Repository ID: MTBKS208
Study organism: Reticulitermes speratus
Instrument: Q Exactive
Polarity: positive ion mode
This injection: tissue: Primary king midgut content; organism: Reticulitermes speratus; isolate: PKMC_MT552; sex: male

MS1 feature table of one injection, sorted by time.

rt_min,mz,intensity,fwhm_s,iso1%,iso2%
45.74,917.699,5.0e4,12,70,-
45.74,714.429,3.0e4,23,59,-
45.74,304.196,2.7e4,20,-,-
45.74,403.002,2.6e4,48,-,-
45.74,332.960,2.4e4,100,-,-
45.77,734.739,5.5e4,12,-,-
45.77,304.272,2.5e4,24,-,-
45.77,304.305,2.3e4,25,-,-
45.77,401.262,2.2e4,67,-,-
45.77,447.347,2.2e4,25,-,-
45.77,533.341,2.2e4,60,-,-
45.80,334.881,2.1e4,48,-,-
45.87,468.304,3.0e4,122,-,-
45.87,266.938,2.7e4,110,-,-
45.87,716.619,2.3e4,10,-,-
45.90,899.775,8.5e4,10,30,-
45.90,864.766,6.6e4,12,57,-
45.90,837.694,6.5e4,14,46,-
45.90,773.664,5.6e4,12,-,-
45.90,335.222,2.6e4,60,-,-
45.90,836.239,2.0e4,76,-,-
45.94,888.767,4.5e4,8,-,-
45.94,490.318,2.5e4,87,-,-
45.94,446.291,2.1e4,58,-,-
45.97,913.791,3.2e4,29,-,-
45.97,337.196,2.4e4,270,-,-
46.00,327.904,3.7e4,27,-,-
46.00,533.843,3.0e4,21,-,-
46.00,315.253,2.6e4,46,-,-
46.03,960.736,4.6e4,25,-,-
46.03,423.777,2.3e4,39,-,-
46.03,346.032,2.2e4,16,-,-
46.06,430.244,7.2e4,882,-,-
46.06,668.655,4.0e4,10,-,-
46.06,776.750,3.1e4,27,-,-
46.06,304.192,2.6e4,33,-,-
46.06,244.060,2.5e4,29,-,-
46.06,285.242,2.3e4,75,-,-
46.10,750.734,4.5e4,13,32,-
46.10,801.686,2.9e4,27,-,-
